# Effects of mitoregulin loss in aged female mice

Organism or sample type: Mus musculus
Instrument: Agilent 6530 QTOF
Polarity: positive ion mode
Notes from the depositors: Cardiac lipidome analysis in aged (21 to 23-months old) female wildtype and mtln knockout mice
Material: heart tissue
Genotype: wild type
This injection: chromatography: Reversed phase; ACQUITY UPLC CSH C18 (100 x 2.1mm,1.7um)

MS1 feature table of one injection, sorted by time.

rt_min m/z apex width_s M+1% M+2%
13.65 933.842 2.5e3 7 - -
13.66 997.885 7.4e3 9 - -
13.67 283.175 4.7e3 16 - -
13.67 990.840 2.6e3 9 62 -
13.67 673.594 1.6e3 6 61 -
13.68 1044.893 6.0e3 11 80 -
13.69 906.792 4.9e3 7 - -
13.69 1058.908 4.1e3 14 79 38
13.69 1030.877 4.0e3 9 81 -
13.69 1021.745 1.9e3 6 - -
13.70 839.711 3.3e3 6 58 24
13.70 1423.034 2.8e3 8 85 47
13.70 989.837 1.6e3 4 - -
13.72 865.725 1.3e4 6 60 19
13.72 946.861 5.7e3 5 - -
13.72 548.503 3.0e3 19 - -
13.72 648.464 2.4e3 18 - -
13.72 492.404 2.0e3 17 - -
13.73 317.145 1.0e4 14 - -
13.73 998.825 6.7e3 6 - -
13.73 909.729 2.5e3 6 - -
13.73 1090.873 2.4e3 7 83 -
13.74 891.743 1.8e4 6 62 -
13.74 303.129 7.6e3 15 - -
13.74 908.739 2.7e3 5 - -
13.74 305.157 1.9e3 14 - -
13.75 331.161 4.6e3 12 14 -
13.75 225.209 3.5e3 11 14 28
13.75 478.389 3.0e3 18 - -
13.75 239.223 2.4e3 12 - -
13.75 211.194 2.0e3 14 - -
13.76 770.738 2.8e3 6 61 -
13.78 919.723 9.1e3 6 - -
13.78 261.131 5.7e3 17 12 -
13.78 973.876 1.7e3 4 - -
13.79 1017.881 6.0e3 6 - -
13.79 917.767 5.9e3 6 - -
13.79 509.447 4.0e3 6 58 -
13.79 1012.887 2.0e3 10 - -
13.80 945.734 2.4e4 9 66 -
13.80 971.747 1.2e4 9 72 34
13.80 998.863 4.8e3 5 - -
13.81 997.752 3.3e3 11 - -
13.81 834.603 3.0e3 16 57 25
13.83 1060.925 3.5e3 11 65 -
13.85 885.861 7.8e3 6 - -
13.85 833.800 4.2e3 6 - -
13.85 1646.519 2.6e3 4 102 63
13.86 866.818 1.1e4 6 65 21
13.86 1026.851 9.3e3 9 81 34
13.86 857.829 6.0e3 6 73 26
13.86 1046.912 4.8e3 11 73 38
13.86 1639.473 3.0e3 4 111 -
13.86 801.695 2.4e3 6 51 -
13.86 882.805 2.3e3 4 - -
13.87 827.714 1.8e4 5 - -
13.87 962.820 1.4e4 6 71 -
13.87 1665.490 4.9e3 5 111 65
13.87 843.686 4.3e3 6 54 30
13.88 1658.449 4.8e3 4 103 -
13.88 1660.486 3.6e3 4 - -
13.88 1661.516 2.6e3 5 56 -
13.88 990.869 1.8e3 6 79 -
13.89 869.705 1.4e4 6 57 24
13.89 1691.509 2.8e3 5 101 64
13.89 1653.491 1.7e3 4 117 67
13.91 1684.473 1.0e4 6 116 79
13.92 1679.516 4.4e3 6 112 74
13.94 369.353 6.6e3 10 - -
13.94 1042.816 3.2e3 9 79 -
13.96 857.770 3.9e3 11 60 -
13.96 666.623 3.2e3 9 56 -
13.98 883.782 4.3e3 12 - -
13.98 601.521 2.1e3 9 - -
13.99 601.525 2.0e3 5 - -
14.01 903.487 6.4e3 7 - -
14.01 884.787 2.5e3 12 39 -
14.02 941.833 7.0e3 9 - -
14.02 1068.834 3.4e3 8 80 42
14.05 283.176 4.9e3 37 31 -
14.07 908.806 1.8e4 6 58 18
14.07 913.808 7.5e3 10 - -
14.07 990.739 1.6e3 5 - -
14.08 938.821 1.9e4 11 69 -
14.10 856.776 2.8e3 8 - -
14.13 810.758 8.1e3 7 54 18
14.14 945.739 7.6e3 6 - -
14.14 1006.884 7.3e3 7 69 -
14.14 921.861 5.9e3 4 - -
14.14 1046.914 4.2e3 9 70 -
14.14 992.869 2.3e3 9 64 -
14.14 492.404 1.7e3 4 - -
14.15 971.752 2.1e4 6 66 45
14.15 881.777 7.8e3 6 - -
14.15 1092.898 1.9e3 9 81 46
14.15 832.780 1.6e3 11 - -
14.17 1032.898 3.4e3 9 85 -
14.17 841.731 3.3e3 8 70 21
14.17 1060.929 2.7e3 11 90 -
14.18 1016.024 2.3e3 6 65 -
